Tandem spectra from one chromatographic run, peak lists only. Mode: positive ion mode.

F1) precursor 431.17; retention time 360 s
[431.1673, 100]
[95.0492, 14]
[109.0650, 13]
[391.1349, 13]
[135.0803, 12]
[93.0700, 12]
[95.0859, 12]
[173.0963, 12]
[163.0756, 12]
[85.0650, 11]
[147.0806, 11]
[203.1065, 11]
[107.0855, 10]
[155.0705, 7]
[81.0702, 7]
[123.0805, 7]
[365.1249, 7]
[137.0965, 6]

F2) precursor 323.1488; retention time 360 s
[323.1472, 100]
[305.1377, 43]
[259.1331, 35]
[307.1532, 29]
[175.1120, 28]
[289.1429, 27]
[306.1368, 26]
[203.1059, 25]
[231.1385, 24]
[277.1442, 24]
[287.1276, 24]
[171.1169, 23]
[107.0857, 23]
[119.0854, 23]
[241.1228, 22]
[305.1741, 22]
[261.1481, 22]
[278.1422, 22]

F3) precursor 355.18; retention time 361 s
[339.1438, 100]
[321.1332, 79]
[293.1381, 62]
[275.1281, 61]
[101.0599, 61]
[337.1600, 60]
[321.1700, 58]
[355.1786, 54]
[237.1067, 45]
[175.1117, 43]
[339.1812, 43]
[217.1222, 41]
[303.1230, 41]
[203.1068, 39]
[159.1171, 39]
[338.1653, 39]
[173.0965, 39]
[319.1546, 38]

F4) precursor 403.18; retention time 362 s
[403.1753, 100]
[385.1652, 14]
[363.1414, 14]
[145.1012, 10]
[135.0805, 9]
[107.0855, 9]
[105.0699, 9]
[93.0702, 8]
[95.0493, 8]
[109.0649, 8]
[177.0912, 8]
[91.0544, 8]
[123.0803, 8]
[189.0909, 8]
[131.0855, 5]
[175.0757, 5]
[215.1073, 5]
[83.0493, 5]

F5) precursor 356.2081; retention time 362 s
[321.1707, 100]
[339.1478, 97]
[321.1336, 94]
[275.1281, 86]
[293.1381, 81]
[303.1586, 71]
[229.1225, 70]
[247.1332, 63]
[279.1228, 62]
[233.1174, 61]
[121.1013, 56]
[105.0700, 54]
[107.0856, 52]
[145.1012, 51]
[275.1639, 50]
[163.0754, 48]
[307.1177, 48]
[289.1072, 47]

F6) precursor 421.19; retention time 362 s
[421.1908, 100]
[403.1781, 20]
[357.1704, 15]
[385.1645, 15]
[404.1726, 14]
[387.1436, 14]
[341.1751, 13]
[359.1481, 13]
[359.1862, 13]
[107.0857, 12]
[109.0648, 12]
[157.1010, 12]
[387.1825, 11]
[405.1537, 11]
[341.1378, 11]
[119.0855, 10]
[369.1689, 10]
[343.1550, 10]

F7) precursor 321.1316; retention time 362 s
[321.1310, 100]
[303.1585, 34]
[257.1520, 21]
[285.1478, 20]
[187.1120, 18]
[119.0854, 18]
[215.1085, 18]
[145.1016, 17]
[304.1558, 17]
[173.0967, 16]
[157.1010, 15]
[171.1169, 15]
[243.1386, 15]
[305.1375, 14]
[275.1638, 14]
[173.1326, 14]
[135.0805, 13]
[161.0962, 13]

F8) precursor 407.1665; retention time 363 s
[407.1678, 100]
[389.1568, 24]
[373.1658, 23]
[345.1695, 23]
[327.1602, 19]
[343.1531, 16]
[391.1783, 15]
[371.1475, 15]
[119.0858, 14]
[297.1484, 13]
[107.0857, 13]
[225.1278, 13]
[255.1378, 12]
[325.1434, 12]
[391.1373, 12]
[271.1328, 12]
[361.1656, 12]
[299.1645, 12]

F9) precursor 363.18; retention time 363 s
[363.1799, 100]
[345.1714, 34]
[347.1491, 25]
[345.1327, 25]
[271.1323, 22]
[301.1424, 21]
[327.1579, 21]
[299.1630, 20]
[317.1377, 18]
[225.1277, 18]
[303.1590, 17]
[135.0803, 17]
[105.0700, 17]
[346.1692, 17]
[253.1219, 16]
[229.1226, 16]
[119.0854, 16]
[145.1015, 16]

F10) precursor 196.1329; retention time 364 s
[178.1228, 100]
[196.1334, 89]
[179.1261, 16]
[150.0913, 11]
[137.0963, 8]
[179.1070, 8]
[151.0754, 6]
[109.1013, 6]
[107.0856, 5]
[151.1120, 5]
[95.0855, 5]
[133.1013, 5]
[123.0805, 4]
[165.0911, 4]
[109.0649, 4]
[105.0700, 4]

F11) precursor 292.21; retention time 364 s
[101.0598, 100]
[113.0597, 11]
[247.1324, 6]
[275.1282, 6]
[229.1224, 5]
[187.1114, 5]
[159.1172, 4]

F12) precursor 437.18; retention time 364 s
[437.1803, 100]
[403.1793, 32]
[375.1810, 29]
[421.1933, 26]
[311.1633, 23]
[357.1711, 23]
[385.1661, 22]
[107.0857, 20]
[355.1530, 19]
[267.1381, 19]
[373.1648, 18]
[83.0494, 18]
[93.0701, 16]
[119.0856, 16]
[329.1751, 16]
[81.0701, 16]
[339.1578, 15]
[229.1224, 15]

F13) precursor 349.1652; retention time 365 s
[349.1636, 100]
[331.1543, 33]
[303.1590, 26]
[285.1486, 22]
[333.1701, 21]
[157.1012, 21]
[243.1379, 20]
[313.1432, 20]
[119.0858, 17]
[271.1328, 17]
[142.0492, 17]
[332.1519, 16]
[105.0701, 16]
[257.1533, 15]
[229.1219, 15]
[135.0805, 15]
[315.1590, 15]
[333.1328, 14]

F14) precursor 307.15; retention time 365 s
[307.1520, 100]
[289.1430, 32]
[261.1477, 18]
[243.1379, 18]
[159.1172, 16]
[173.1324, 15]
[107.0853, 15]
[171.1166, 15]
[247.1328, 15]
[157.1013, 15]
[290.1412, 14]
[229.1228, 14]
[119.0856, 14]
[145.1011, 13]
[133.1010, 13]
[87.0442, 13]
[101.0597, 13]
[215.1065, 13]

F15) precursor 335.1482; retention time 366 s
[335.1470, 100]
[317.1378, 32]
[289.1429, 26]
[271.1326, 22]
[229.1224, 19]
[317.1743, 19]
[243.1380, 18]
[157.1013, 17]
[145.1012, 16]
[319.1541, 15]
[215.1070, 15]
[201.1284, 15]
[119.0856, 15]
[299.1636, 15]
[257.1177, 15]
[211.1116, 15]
[159.1164, 14]
[271.1692, 14]

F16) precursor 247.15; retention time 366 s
[113.0598, 100]
[124.0870, 44]
[114.0630, 7]
[117.0910, 4]
[229.1227, 4]

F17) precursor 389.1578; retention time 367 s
[389.1585, 100]
[371.1496, 11]
[372.1853, 9]
[371.1884, 9]
[93.0697, 8]
[109.0644, 8]
[173.0959, 8]
[145.1014, 7]
[121.0648, 7]
[123.0802, 7]
[343.1536, 7]
[191.1064, 7]
[95.0493, 7]
[107.0858, 7]
[187.1119, 7]
[83.0492, 7]
[301.1420, 7]
[167.0698, 6]

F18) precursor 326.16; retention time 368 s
[326.1604, 100]
[98.9842, 51]
[291.1223, 49]
[285.0640, 42]
[263.1263, 40]
[303.0746, 37]
[309.1332, 36]
[245.1159, 33]
[309.1698, 32]
[203.1062, 31]
[189.0912, 30]
[291.1580, 28]
[217.1226, 25]
[249.1122, 24]
[267.1224, 22]
[175.1118, 22]
[125.0599, 21]
[161.0959, 21]

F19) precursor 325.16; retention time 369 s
[325.1627, 100]
[309.1326, 75]
[291.1223, 62]
[307.1531, 61]
[291.1588, 54]
[263.1255, 52]
[219.1379, 51]
[289.1430, 48]
[247.1326, 46]
[119.0857, 45]
[229.1225, 44]
[159.1170, 44]
[303.0732, 42]
[205.1227, 41]
[203.1064, 40]
[133.1012, 40]
[261.1478, 40]
[173.0962, 39]

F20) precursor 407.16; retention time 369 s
[389.1578, 100]
[391.1781, 70]
[345.1700, 68]
[327.1596, 64]
[343.1550, 61]
[373.1647, 60]
[283.1324, 60]
[161.0961, 58]
[145.1010, 57]
[299.1639, 57]
[109.0648, 54]
[121.1012, 54]
[119.0853, 53]
[361.1637, 53]
[107.0856, 53]
[131.0853, 52]
[371.1487, 51]
[201.1273, 51]

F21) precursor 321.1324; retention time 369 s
[321.1311, 100]
[303.1586, 31]
[257.1523, 17]
[171.1165, 16]
[159.1166, 16]
[275.1286, 16]
[145.1011, 15]
[243.1371, 15]
[109.0648, 14]
[173.0964, 14]
[304.1558, 14]
[276.1605, 14]
[257.1177, 14]
[157.1015, 14]
[119.0858, 14]
[285.1485, 14]
[215.1070, 13]
[107.0855, 13]

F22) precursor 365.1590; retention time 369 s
[365.1571, 100]
[349.1649, 45]
[343.1122, 43]
[347.1487, 37]
[331.1537, 32]
[301.1429, 32]
[319.1549, 25]
[285.1479, 24]
[303.1581, 24]
[199.1121, 23]
[329.1374, 21]
[273.1483, 20]
[255.1379, 20]
[347.1862, 19]
[171.1168, 18]
[241.1224, 18]
[313.1426, 18]
[157.1017, 17]

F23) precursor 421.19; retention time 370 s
[421.1894, 100]
[357.1715, 21]
[403.1766, 21]
[405.1474, 18]
[387.1426, 16]
[339.1602, 15]
[119.0854, 15]
[387.1815, 14]
[157.1012, 13]
[385.1641, 13]
[135.0805, 13]
[405.1936, 13]
[343.1540, 12]
[359.1872, 12]
[341.1375, 12]
[211.1117, 12]
[369.1710, 12]
[213.1277, 11]

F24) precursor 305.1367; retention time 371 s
[305.1359, 100]
[287.1636, 22]
[197.0118, 22]
[259.1314, 18]
[171.1168, 15]
[287.1279, 15]
[157.1014, 13]
[119.0855, 12]
[288.1614, 12]
[143.0855, 12]
[187.1119, 12]
[231.1385, 12]
[213.1273, 11]
[217.1225, 11]
[107.0855, 11]
[203.1059, 11]
[215.0227, 10]
[201.1275, 10]

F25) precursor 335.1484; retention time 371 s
[335.1468, 100]
[317.1384, 27]
[289.1430, 26]
[271.1325, 24]
[317.1749, 21]
[243.1370, 21]
[319.1539, 20]
[299.1638, 16]
[229.1223, 15]
[171.1174, 15]
[187.1113, 14]
[109.0648, 14]
[159.1172, 14]
[173.0960, 14]
[145.1014, 13]
[201.0906, 13]
[271.1687, 13]
[157.1012, 13]

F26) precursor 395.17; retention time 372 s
[361.1652, 100]
[395.1695, 97]
[379.1788, 68]
[315.1584, 66]
[333.1691, 60]
[377.1578, 51]
[331.1540, 50]
[343.1546, 49]
[243.1387, 46]
[361.1263, 45]
[333.1318, 42]
[359.1482, 40]
[213.1270, 36]
[269.1538, 36]
[379.1291, 36]
[287.1642, 36]
[157.1012, 35]
[317.1389, 35]

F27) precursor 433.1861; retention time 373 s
[433.1924, 100]
[119.0856, 16]
[327.1587, 13]
[83.0494, 13]
[389.1985, 13]
[161.0962, 13]
[145.1014, 12]
[371.1859, 12]
[157.1010, 12]
[133.1012, 12]
[393.1516, 11]
[95.0496, 10]
[159.1176, 9]
[213.1289, 8]
[187.1123, 7]
[105.0699, 7]
[201.0906, 7]
[388.1818, 7]

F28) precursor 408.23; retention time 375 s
[408.2309, 100]
[391.1776, 8]
[373.1655, 7]
[216.1747, 7]
[345.1718, 6]
[327.1595, 5]
[299.1639, 4]
[171.1166, 4]
[91.0542, 4]
[133.1012, 4]
[285.1485, 3]
[131.0853, 3]
[105.0701, 3]
[157.1013, 3]
[93.0699, 3]
[154.0869, 3]
[159.1168, 3]
[257.1533, 3]

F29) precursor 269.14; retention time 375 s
[251.1276, 100]
[165.0916, 76]
[167.0703, 56]
[205.1226, 50]
[191.1068, 48]
[107.0855, 43]
[109.0647, 40]
[119.0856, 39]
[177.0913, 38]
[235.1327, 38]
[93.0699, 37]
[95.0855, 37]
[123.0804, 37]
[233.1169, 35]
[193.1221, 35]
[223.1329, 35]
[149.0961, 35]
[151.0752, 34]

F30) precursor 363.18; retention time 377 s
[363.1800, 100]
[345.1705, 32]
[347.1490, 30]
[299.1634, 28]
[171.1169, 18]
[327.1599, 18]
[301.1427, 17]
[271.1689, 17]
[87.0443, 17]
[346.1693, 17]
[157.1016, 17]
[149.0234, 16]
[317.1375, 16]
[213.1276, 16]
[199.1121, 15]
[329.1372, 15]
[173.0963, 15]
[105.0701, 15]

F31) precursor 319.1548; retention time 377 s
[319.1529, 100]
[301.1432, 23]
[145.1013, 20]
[273.1482, 19]
[171.1171, 19]
[255.1385, 17]
[157.1013, 16]
[185.1322, 15]
[133.1010, 15]
[159.1169, 14]
[302.1765, 14]
[107.0855, 14]
[227.1438, 12]
[199.1122, 12]
[227.1070, 12]
[135.0440, 12]
[109.0648, 12]
[119.0858, 12]

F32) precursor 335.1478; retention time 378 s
[335.1470, 100]
[289.1429, 29]
[317.1749, 25]
[271.1327, 23]
[319.1541, 22]
[159.1168, 22]
[317.1379, 20]
[243.1386, 19]
[257.1170, 19]
[229.1219, 19]
[245.1542, 17]
[299.1631, 17]
[187.1116, 16]
[318.1731, 15]
[145.1008, 14]
[173.0965, 14]
[173.1334, 14]
[271.1688, 14]

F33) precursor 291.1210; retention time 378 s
[291.1202, 100]
[273.1491, 13]
[245.1176, 11]
[231.1381, 10]
[119.0856, 10]
[145.1010, 10]
[171.1169, 10]
[161.0966, 9]
[157.1013, 9]
[245.1537, 9]
[173.0963, 9]
[227.1431, 8]
[131.0854, 8]
[273.1126, 8]
[143.0858, 8]
[213.0909, 8]
[185.0960, 8]
[105.0700, 8]

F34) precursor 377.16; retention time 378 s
[377.1574, 100]
[359.1488, 26]
[361.1644, 21]
[315.1572, 17]
[343.1547, 17]
[331.1544, 15]
[95.0492, 15]
[313.1429, 14]
[360.1493, 14]
[107.0856, 12]
[109.0645, 11]
[171.1168, 11]
[157.1010, 11]
[183.1167, 11]
[341.1390, 11]
[269.1532, 11]
[359.1863, 10]
[313.1783, 10]

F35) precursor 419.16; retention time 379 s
[419.1661, 100]
[401.1585, 12]
[119.0854, 12]
[107.0856, 10]
[105.0700, 10]
[357.1690, 9]
[109.0648, 9]
[157.1019, 9]
[209.1328, 9]
[373.1633, 9]
[123.0807, 9]
[145.1014, 9]
[155.0705, 9]
[161.0961, 8]
[187.1120, 8]
[355.1537, 8]
[337.1428, 8]
[337.1792, 7]

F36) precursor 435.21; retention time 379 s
[435.2106, 100]
[401.1590, 43]
[419.1700, 39]
[417.1907, 36]
[373.1645, 35]
[383.1485, 34]
[355.1522, 33]
[173.0961, 31]
[359.1491, 30]
[267.1373, 30]
[418.1898, 29]
[133.1013, 28]
[145.1013, 28]
[272.1640, 27]
[211.1124, 27]
[135.0801, 26]
[81.0700, 26]
[109.0649, 26]

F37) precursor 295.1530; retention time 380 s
[295.1520, 100]
[277.1432, 31]
[133.1012, 28]
[231.1379, 24]
[109.1015, 23]
[107.0857, 20]
[149.0962, 19]
[203.1064, 18]
[189.1272, 18]
[121.1012, 18]
[161.0960, 17]
[217.1227, 17]
[119.0855, 17]
[109.0649, 16]
[171.1171, 15]
[249.1488, 15]
[259.1340, 15]
[123.0803, 14]

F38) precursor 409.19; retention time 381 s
[409.1868, 100]
[375.1396, 45]
[393.1471, 35]
[347.1480, 35]
[375.1862, 34]
[329.1756, 33]
[391.1749, 31]
[301.1431, 30]
[329.1374, 27]
[347.1875, 27]
[287.1282, 26]
[393.1928, 25]
[285.1474, 25]
[271.1324, 25]
[109.0649, 24]
[171.1170, 24]
[345.1689, 24]
[229.1223, 24]

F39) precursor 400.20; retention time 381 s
[210.1490, 100]
[369.2387, 33]
[100.1122, 27]
[182.1541, 24]
[337.2094, 23]
[242.1753, 20]
[365.1591, 12]
[228.1596, 11]
[111.0442, 11]
[128.0705, 11]
[259.2012, 10]
[305.1382, 6]
[337.1626, 6]
[359.1484, 6]
[319.1518, 6]
[227.1759, 6]
[140.0711, 6]
[347.1465, 6]

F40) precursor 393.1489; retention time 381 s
[393.1523, 100]
[377.1589, 18]
[359.1488, 15]
[331.1535, 13]
[375.1392, 10]
[357.1682, 9]
[119.0857, 9]
[329.1751, 8]
[171.1170, 8]
[317.1375, 8]
[375.1807, 8]
[157.1016, 8]
[313.1434, 8]
[199.1120, 8]
[227.1066, 8]
[145.1016, 7]
[261.1109, 7]
[315.1584, 7]

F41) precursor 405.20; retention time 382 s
[388.1806, 100]
[133.1012, 85]
[387.1827, 82]
[107.0855, 81]
[389.1600, 81]
[341.1746, 78]
[93.0699, 77]
[343.1522, 76]
[109.0649, 74]
[199.1801, 73]
[171.1168, 72]
[119.0858, 70]
[371.1490, 70]
[86.0966, 70]
[105.0699, 69]
[369.1693, 68]
[387.1408, 68]
[135.0803, 67]

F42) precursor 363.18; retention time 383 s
[363.1793, 100]
[345.1702, 30]
[347.1489, 26]
[144.0655, 24]
[299.1642, 21]
[327.1601, 16]
[171.1166, 15]
[346.1680, 15]
[257.1534, 15]
[157.1013, 15]
[317.1748, 14]
[345.1324, 14]
[329.1383, 14]
[161.0962, 13]
[243.1380, 13]
[81.0702, 13]
[301.1425, 13]
[119.0858, 12]

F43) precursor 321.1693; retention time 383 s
[321.1687, 100]
[303.1585, 42]
[257.1537, 33]
[303.1214, 20]
[261.1486, 20]
[171.1173, 18]
[304.1594, 18]
[229.1234, 18]
[157.1017, 18]
[161.0964, 17]
[159.1167, 17]
[285.1479, 16]
[173.0958, 16]
[173.1326, 16]
[97.0650, 15]
[133.1013, 15]
[201.0913, 15]
[275.1277, 15]

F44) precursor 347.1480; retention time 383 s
[347.1468, 100]
[330.1718, 17]
[329.1372, 16]
[283.1325, 15]
[255.1382, 14]
[329.1753, 14]
[283.1691, 13]
[119.0857, 12]
[93.0700, 11]
[301.1799, 11]
[145.1011, 11]
[95.0491, 10]
[301.1427, 10]
[121.1012, 10]
[269.1166, 10]
[95.0855, 10]
[243.1376, 10]
[241.1221, 10]

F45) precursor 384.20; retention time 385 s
[349.1649, 100]
[350.1086, 99]
[321.1697, 72]
[367.1790, 68]
[303.1583, 60]
[349.1274, 53]
[331.1528, 53]
[289.1424, 48]
[243.1382, 47]
[117.0911, 46]
[368.1173, 46]
[285.0090, 46]
[285.1473, 43]
[271.1325, 39]
[229.1223, 39]
[261.1472, 39]
[109.0648, 37]
[307.1528, 36]

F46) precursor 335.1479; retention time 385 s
[335.1467, 100]
[317.1381, 22]
[317.1752, 21]
[319.1539, 20]
[229.1226, 19]
[289.1427, 18]
[215.1064, 18]
[243.1390, 18]
[273.1476, 17]
[145.1012, 17]
[271.1670, 16]
[318.1743, 15]
[271.1338, 14]
[299.1266, 14]
[119.0854, 14]
[157.1013, 14]
[299.1637, 14]
[159.1168, 13]

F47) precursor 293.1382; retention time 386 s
[293.1359, 100]
[275.1276, 36]
[247.1311, 29]
[159.1173, 27]
[247.0828, 27]
[229.1228, 24]
[119.0856, 23]
[277.1428, 22]
[173.0961, 22]
[187.1118, 21]
[233.1172, 21]
[145.1010, 21]
[275.1641, 20]
[276.1613, 19]
[157.1011, 19]
[107.0854, 19]
[201.1275, 19]
[81.0700, 19]

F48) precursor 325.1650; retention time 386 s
[325.1616, 100]
[291.1582, 56]
[307.1539, 44]
[291.1223, 43]
[119.0858, 41]
[309.1328, 40]
[263.1283, 38]
[247.1320, 35]
[159.1168, 34]
[173.0962, 31]
[309.1689, 31]
[261.1488, 30]
[133.1013, 30]
[123.0807, 29]
[189.0910, 28]
[233.1542, 28]
[203.1069, 27]
[219.1384, 27]

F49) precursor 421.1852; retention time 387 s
[421.1882, 100]
[403.1777, 21]
[387.1847, 21]
[359.1858, 18]
[357.1698, 17]
[405.1531, 16]
[157.1019, 15]
[387.1419, 15]
[133.1007, 15]
[359.1471, 15]
[341.1751, 15]
[119.0857, 14]
[83.0493, 14]
[297.1481, 13]
[131.0857, 13]
[404.1755, 13]
[121.1013, 12]
[109.0648, 12]

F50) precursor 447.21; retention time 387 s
[447.2124, 100]
[109.0651, 28]
[107.0858, 25]
[147.0809, 24]
[93.0700, 24]
[81.0702, 16]
[161.0959, 15]
[383.1865, 15]
[151.0755, 15]
[105.0702, 15]
[173.0962, 14]
[111.0441, 14]
[187.1117, 13]
[187.0747, 13]
[133.1008, 13]
[135.0805, 13]
[165.0912, 13]
[366.1723, 12]

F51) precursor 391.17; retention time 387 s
[149.0235, 100]
[391.1726, 40]
[167.0337, 8]
[150.0268, 8]
[373.1643, 8]
[107.0854, 5]
[313.1427, 5]
[239.1428, 5]
[197.1320, 5]
[327.1584, 5]
[374.1641, 5]
[119.0854, 5]
[211.1115, 4]
[357.1703, 4]
[311.1635, 4]
[285.1479, 4]
[345.1702, 4]
[133.1013, 4]

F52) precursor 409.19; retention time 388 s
[393.1505, 100]
[375.1838, 90]
[375.1396, 74]
[329.1746, 66]
[109.0647, 57]
[347.1482, 57]
[345.1696, 56]
[409.1897, 56]
[225.1281, 53]
[329.1379, 52]
[301.1436, 52]
[119.0854, 52]
[255.1373, 50]
[145.1012, 49]
[123.0804, 49]
[357.1703, 49]
[285.1471, 49]
[161.0964, 44]

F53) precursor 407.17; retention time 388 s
[407.1671, 100]
[373.1649, 26]
[389.1539, 24]
[391.1779, 21]
[327.1581, 17]
[133.1011, 16]
[119.0855, 15]
[93.0700, 14]
[255.1380, 14]
[343.1548, 14]
[299.1642, 13]
[345.1696, 13]
[171.1172, 13]
[261.1106, 13]
[241.1225, 13]
[145.1013, 12]
[95.0856, 12]
[315.1585, 12]

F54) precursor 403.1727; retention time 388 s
[403.1741, 100]
[385.1645, 12]
[133.1013, 11]
[95.0856, 11]
[93.0700, 10]
[135.0804, 10]
[363.1408, 10]
[119.0855, 9]
[161.0961, 9]
[107.0857, 9]
[339.1596, 9]
[145.1012, 9]
[341.1724, 8]
[95.0492, 8]
[121.1013, 8]
[357.1698, 8]
[363.1801, 5]
[131.0853, 5]

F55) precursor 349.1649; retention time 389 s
[349.1632, 100]
[331.1534, 31]
[285.1483, 24]
[303.1588, 22]
[157.1015, 20]
[333.1702, 18]
[333.1326, 16]
[257.1534, 16]
[243.1373, 15]
[313.1429, 14]
[287.1645, 13]
[332.1550, 12]
[315.1584, 12]
[107.0858, 11]
[229.1225, 11]
[197.1326, 11]
[269.1543, 11]
[225.1276, 11]

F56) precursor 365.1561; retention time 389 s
[365.1573, 100]
[349.1646, 43]
[303.1586, 36]
[331.1533, 35]
[347.1476, 28]
[343.1111, 27]
[301.1425, 24]
[319.1533, 22]
[285.1469, 21]
[157.1012, 20]
[119.0856, 20]
[199.1120, 19]
[329.1371, 19]
[259.1321, 19]
[159.1172, 19]
[144.0656, 19]
[257.1526, 18]
[347.1811, 18]

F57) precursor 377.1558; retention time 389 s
[377.1573, 100]
[331.1546, 31]
[359.1481, 30]
[361.1640, 21]
[315.1588, 19]
[343.1513, 17]
[359.1865, 16]
[157.1010, 14]
[173.0962, 14]
[341.1751, 13]
[285.1476, 12]
[183.1168, 12]
[253.1222, 12]
[267.1367, 12]
[185.1327, 11]
[313.1431, 11]
[145.1017, 11]
[299.1635, 10]

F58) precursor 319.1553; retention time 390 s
[319.1525, 100]
[273.1483, 17]
[301.1423, 16]
[171.1166, 13]
[157.1010, 13]
[255.1379, 12]
[301.1799, 12]
[105.0700, 12]
[213.1274, 12]
[275.1377, 11]
[145.1009, 11]
[173.0958, 11]
[185.0961, 10]
[257.1530, 10]
[109.0647, 10]
[231.1379, 10]
[273.1849, 9]
[159.1171, 9]

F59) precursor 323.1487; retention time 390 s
[323.1461, 100]
[115.0753, 55]
[305.1362, 35]
[217.1233, 32]
[289.1430, 27]
[305.1737, 26]
[97.0648, 26]
[159.1171, 25]
[161.0965, 25]
[135.0801, 25]
[119.0853, 24]
[245.1170, 24]
[133.1012, 24]
[277.1422, 23]
[145.1013, 23]
[121.1009, 23]
[85.0285, 23]
[231.1380, 22]

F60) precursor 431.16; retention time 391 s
[431.1625, 100]
[93.0701, 15]
[123.0802, 13]
[81.0701, 13]
[161.0965, 13]
[413.1958, 12]
[163.0753, 12]
[95.0856, 12]
[95.0490, 11]
[109.0647, 10]
[169.0863, 7]
[414.1584, 7]
[97.0647, 7]
[391.1762, 7]
[119.0854, 7]
[159.0806, 7]
[133.1011, 7]
[231.1013, 7]

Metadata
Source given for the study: environmental samples
Instrument: Q Exactive
Preparation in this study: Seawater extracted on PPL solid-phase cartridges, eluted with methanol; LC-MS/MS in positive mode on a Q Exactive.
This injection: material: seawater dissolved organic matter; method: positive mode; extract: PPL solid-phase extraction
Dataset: Marine DOM Hawaii K-Bay Survey
